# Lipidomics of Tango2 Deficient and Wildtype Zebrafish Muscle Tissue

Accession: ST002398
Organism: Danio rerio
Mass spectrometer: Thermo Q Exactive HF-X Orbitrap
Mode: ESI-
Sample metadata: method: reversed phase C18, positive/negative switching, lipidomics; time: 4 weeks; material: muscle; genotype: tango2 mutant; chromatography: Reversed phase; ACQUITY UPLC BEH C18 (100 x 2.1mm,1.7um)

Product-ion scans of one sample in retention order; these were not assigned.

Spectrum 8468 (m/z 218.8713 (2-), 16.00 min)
strong (>30%): 160.8417 170.9872 174.9894 178.9925 198.9819 199.0002
medium (5-30%): 60.5960 61.9874 99.5247 132.9899 134.8825 158.8928 159.0034 159.8945 161.8569 175.0372 190.9927 201.8352

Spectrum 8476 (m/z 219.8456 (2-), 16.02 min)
strong (>30%): 219.8455
medium (5-30%): 160.8416
weak (<5%): 60.9461 125.8719 129.8665 143.8984 158.8862 159.8932 161.8560 175.9930 184.8769 201.8355 201.8800 202.8868

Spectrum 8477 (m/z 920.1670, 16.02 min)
strong (>30%): 147.9692 187.1924 209.8774 447.5392 482.9716 920.1669

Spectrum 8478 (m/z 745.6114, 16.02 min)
strong (>30%): 78.9581 218.9014 281.2508 282.2525
medium (5-30%): 60.8950 102.0100 318.1236 325.3871 438.4170

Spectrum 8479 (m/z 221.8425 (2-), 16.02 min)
strong (>30%): 221.8425
medium (5-30%): 162.8386 176.8368
weak (<5%): 60.6562 99.9251 100.9332 118.8984 121.0288 154.9912 161.8942 176.9057 177.9129 184.8770 186.8717 203.8316 204.8830 217.3989 219.8454

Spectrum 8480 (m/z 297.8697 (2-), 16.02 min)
strong (>30%): 219.8455 261.8929
medium (5-30%): 134.8939 217.3835 246.8694 260.8850
weak (<5%): 60.6529 136.8907 228.9032

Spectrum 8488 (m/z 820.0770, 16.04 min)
strong (>30%): 820.0812
medium (5-30%): 57.0728 58.9455 60.9428 60.9457 82.8711 96.8985 143.8837 226.9445 411.7222 519.8637

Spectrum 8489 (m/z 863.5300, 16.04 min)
strong (>30%): 78.0275 137.8378 213.0136 361.1144 435.0190 450.1015 580.0564 618.6241

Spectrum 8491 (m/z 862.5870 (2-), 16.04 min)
strong (>30%): 217.4680
medium (5-30%): 60.6514 113.0146 128.0854 150.5011 155.1486 213.0141 220.4190 549.9645 555.4361

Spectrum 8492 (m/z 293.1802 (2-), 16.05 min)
strong (>30%): 96.9591 293.1798
medium (5-30%): 252.9857 272.9971
weak (<5%): 60.6509 217.4464 217.4719 233.0031 244.9837

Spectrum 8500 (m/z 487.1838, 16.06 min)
strong (>30%): 73.0398 259.1067 487.1845
medium (5-30%): 60.9457 187.9025 190.9208 290.8369 426.9843 446.9911 466.9907

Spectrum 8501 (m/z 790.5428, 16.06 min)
strong (>30%): 60.9496 60.9526 106.9335 238.7580 243.0616 255.2354 283.2639 590.7239 709.2208 709.4204 711.7378
medium (5-30%): 93.0638

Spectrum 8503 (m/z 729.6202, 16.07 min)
strong (>30%): 216.9852
medium (5-30%): 62.0002 78.9583 194.2458 296.0782 309.2783 329.8169 419.8507 462.4704

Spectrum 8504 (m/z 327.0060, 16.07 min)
strong (>30%): 327.0064
medium (5-30%): 216.9715 286.9910 307.0024
weak (<5%): 57.0853 59.0131 86.9799 223.0464 240.9885 267.0075 278.9886

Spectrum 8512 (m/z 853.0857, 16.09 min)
strong (>30%): 853.0919
medium (5-30%): 60.9444 61.0616 85.0888 125.0505 176.9328 213.0151 273.1288 301.7091 349.2295 626.4882 702.3286 821.4194

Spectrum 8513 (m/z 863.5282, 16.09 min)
strong (>30%): 189.7752 213.0142 435.0224 609.1779 727.2538 728.4008 739.2048 742.6390

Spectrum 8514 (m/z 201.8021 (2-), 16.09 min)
strong (>30%): 164.8357 166.8327 201.8019
medium (5-30%): 159.8933

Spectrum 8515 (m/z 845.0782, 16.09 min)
strong (>30%): 60.9434 60.9465 103.8637 132.8686 301.7099 310.9433 353.4155 377.3743 423.1579 702.3091 845.0728

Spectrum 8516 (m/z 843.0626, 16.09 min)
strong (>30%): 60.4025 60.9420 655.9463 702.3012

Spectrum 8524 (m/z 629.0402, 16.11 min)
strong (>30%): 629.0398
weak (<5%): 60.9477 74.0197 141.9785 338.0551 501.0160 609.0381

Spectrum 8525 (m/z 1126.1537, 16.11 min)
strong (>30%): 218.9708
medium (5-30%): 120.0265 312.7723 362.7088

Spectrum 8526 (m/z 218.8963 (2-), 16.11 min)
strong (>30%): 160.8417 170.9867 174.9897 175.0379 178.9921 198.9820 199.0007 201.8343
medium (5-30%): 60.9459 61.9874 72.9422 132.9897 142.8969 154.9920 158.8917 171.0036 190.9927 199.0187

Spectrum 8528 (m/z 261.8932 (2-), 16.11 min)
strong (>30%): 160.8416 219.8453 223.8392 246.8694 261.8928
medium (5-30%): 99.9248 153.8678 162.8386 202.8880 210.8930 218.0079 220.8532 224.9082 225.7988 225.8369 228.9017 242.9185 243.8090

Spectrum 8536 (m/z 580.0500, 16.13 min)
strong (>30%): 580.0502
medium (5-30%): 367.0352
weak (<5%): 60.9452 120.0976 162.0699 347.0318 471.0275 491.0491 540.0380 559.0344 560.0447 563.8181

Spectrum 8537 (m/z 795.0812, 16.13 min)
strong (>30%): 213.0151 219.0638 301.7211 795.0757
medium (5-30%): 105.0332 111.8916 142.9356 240.0724 270.9150 447.1926

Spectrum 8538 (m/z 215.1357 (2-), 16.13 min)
strong (>30%): 125.8725 166.9922 182.8586 194.9876
medium (5-30%): 53.5180 57.0335 60.5922 71.6600 128.9946 153.1288 157.8622 159.0424 171.1044 175.0006 175.0379 195.0074 219.0591 219.0848

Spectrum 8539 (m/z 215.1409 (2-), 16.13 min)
strong (>30%): 125.8726 157.8627 166.9922 182.8597 194.9872 218.1270
medium (5-30%): 50.6439 60.6217 116.9948 128.9947 136.1728 159.0425 175.0015 195.0055

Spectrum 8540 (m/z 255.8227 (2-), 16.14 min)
strong (>30%): 219.8456

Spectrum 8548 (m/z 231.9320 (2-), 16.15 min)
strong (>30%): 99.9248 100.9326 115.9199 116.9277 143.9515 175.9414 186.9339 187.9416
medium (5-30%): 84.9377 85.9454 127.8694 129.9356 142.9435 144.9228 147.9458 157.9306 218.0969 218.9241

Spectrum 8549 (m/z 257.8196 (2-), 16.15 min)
strong (>30%): 219.8454 221.8424

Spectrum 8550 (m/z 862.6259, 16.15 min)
strong (>30%): 215.9076
medium (5-30%): 159.8459 213.0145 346.3513 435.0221 673.1631

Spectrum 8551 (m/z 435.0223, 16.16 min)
strong (>30%): 435.0235
weak (<5%): 64.8978 115.0044 152.9957 215.2711 327.0074 347.0114 360.3575 374.9918 394.9956 415.0103

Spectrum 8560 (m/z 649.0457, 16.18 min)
strong (>30%): 649.0460
medium (5-30%): 435.0237
weak (<5%): 60.9435 60.9468 213.0150 229.7973 301.7062 312.3556 347.0120 357.8227 367.0186 387.0248 411.6652 550.6721 580.0499 629.0383

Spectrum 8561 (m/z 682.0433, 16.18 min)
strong (>30%): 213.0141 453.0341 682.0406
medium (5-30%): 60.9453 143.0108 229.0091 650.0530
weak (<5%): 57.9669 107.0152 302.6959 395.2250 452.0350

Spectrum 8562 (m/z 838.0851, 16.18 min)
strong (>30%): 215.2280 215.2538 838.0844
medium (5-30%): 131.1719 283.2617 301.7049 655.7240 740.7088

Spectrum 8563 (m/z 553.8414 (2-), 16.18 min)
strong (>30%): 60.9514 118.9430 158.9385 162.9331 187.9434 202.9294 280.8701 370.2628 456.3682
medium (5-30%): 56.3326 62.2453 72.4162 76.2419 315.5563

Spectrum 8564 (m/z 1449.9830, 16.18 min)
strong (>30%): 152.9954 236.9644 277.2162 279.2309 281.2463 708.6831

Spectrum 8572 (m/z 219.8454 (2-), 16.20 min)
strong (>30%): 219.8455
medium (5-30%): 160.8415
weak (<5%): 60.9438 129.8664 143.8982 158.8845 159.8934 184.8761 201.8344 201.8794 202.8869

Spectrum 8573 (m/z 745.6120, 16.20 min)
strong (>30%): 215.2118
medium (5-30%): 78.9583 250.0374 273.2977 281.2507 743.1602

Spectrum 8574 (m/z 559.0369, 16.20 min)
strong (>30%): 559.0358
weak (<5%): 60.9451 168.0976 430.0914

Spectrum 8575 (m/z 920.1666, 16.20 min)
strong (>30%): 218.8803 218.9046 252.7290 283.9586 694.2721 920.1682

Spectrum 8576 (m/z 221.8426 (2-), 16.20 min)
strong (>30%): 221.8425
medium (5-30%): 162.8387 176.8367
weak (<5%): 99.9246 118.8990 121.0287 145.8987 147.9016 154.9914 161.8934 177.0345 177.9130 186.8739 203.8316 203.8752 204.8825 218.8824 219.8456

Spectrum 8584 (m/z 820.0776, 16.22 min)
strong (>30%): 820.0764
medium (5-30%): 76.0721 87.1211 265.9612

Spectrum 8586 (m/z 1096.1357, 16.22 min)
strong (>30%): 1096.1477
medium (5-30%): 291.0610 495.9539 540.9515

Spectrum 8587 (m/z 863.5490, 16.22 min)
strong (>30%): 60.9448 94.9087 117.0193 213.0141 223.1172 243.2898 301.7063 461.2769 702.2796

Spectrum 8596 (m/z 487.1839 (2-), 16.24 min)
strong (>30%): 73.0398 259.1064 487.1824
medium (5-30%): 60.9447 66.4718 68.4178 69.6655 75.6462 85.0403 173.0579 426.9864

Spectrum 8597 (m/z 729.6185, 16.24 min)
strong (>30%): 60.9522 78.9579 127.9613 440.6937 710.9071

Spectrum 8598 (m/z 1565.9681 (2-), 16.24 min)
strong (>30%): 215.7204 215.7464
medium (5-30%): 155.3517 212.5871 256.7520 323.6227 600.4761 924.6306

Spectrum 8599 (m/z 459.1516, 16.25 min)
strong (>30%): 245.0909 459.1500
medium (5-30%): 60.9444 60.9477 438.9979
weak (<5%): 92.9695 311.9184 329.8535 355.0452

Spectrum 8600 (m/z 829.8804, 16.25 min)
strong (>30%): 829.8808
medium (5-30%): 71.0257 95.9394 249.7507 257.2317 481.3225 483.9280 489.5396 544.0623 605.7473 650.4021 702.1370

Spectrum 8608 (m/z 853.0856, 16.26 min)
strong (>30%): 853.0932
medium (5-30%): 68.9095 80.8883 213.0147 661.4725

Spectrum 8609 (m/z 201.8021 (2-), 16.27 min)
strong (>30%): 164.8357 166.8328 201.8019
medium (5-30%): 159.8933

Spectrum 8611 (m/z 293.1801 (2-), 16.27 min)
strong (>30%): 96.9591 293.1799
medium (5-30%): 215.3300 272.9958
weak (<5%): 60.8528 92.9949 244.9851 252.9894

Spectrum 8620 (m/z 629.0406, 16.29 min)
strong (>30%): 629.0392
weak (<5%): 54.9710 60.9463 139.8484 273.2180 363.8193 416.0259 609.0352

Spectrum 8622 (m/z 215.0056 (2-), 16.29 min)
strong (>30%): 125.8725 182.8594 194.9877
medium (5-30%): 60.5933 126.8803 128.9953 153.1280 157.8626 159.0423 166.9923 195.0080 197.1183 219.0813
weak (<5%): 89.7361 99.2256 116.9955 170.8708 212.3775

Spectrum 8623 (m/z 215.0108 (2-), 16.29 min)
strong (>30%): 125.8726 166.9921 182.8595 194.9870 215.0136
medium (5-30%): 60.9415 60.9446 66.2427 84.0295 116.9953 128.9945 153.1276 157.8621 159.0422 195.0059 197.1180 219.0517 219.0831

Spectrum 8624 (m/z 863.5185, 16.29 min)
strong (>30%): 60.9405 60.9435 66.0687 213.0133 260.1785 343.2610 347.0112 460.9015 464.9644 488.2305 528.1109 636.1753 702.2067

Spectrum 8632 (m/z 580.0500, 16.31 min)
strong (>30%): 580.0505
medium (5-30%): 367.0355
weak (<5%): 108.0842 219.0923 319.0381 491.0493 511.0418 545.0570 559.0363 560.0438

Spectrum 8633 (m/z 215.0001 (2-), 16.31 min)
strong (>30%): 125.8724 166.9918 182.8596 194.9871
medium (5-30%): 60.5927 72.6444 84.3087 128.9950 153.1274 157.8625 159.0426 166.9146 171.1021 195.0065 197.1179 219.0588 219.0830

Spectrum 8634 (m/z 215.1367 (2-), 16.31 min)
strong (>30%): 125.8724 182.8593 194.9876
medium (5-30%): 126.8801 128.9957 157.8627 159.0417 166.9922 175.0012 195.0059 219.0646
weak (<5%): 60.5906 78.9179 116.9952 122.8941 142.2414 153.1278 197.1185
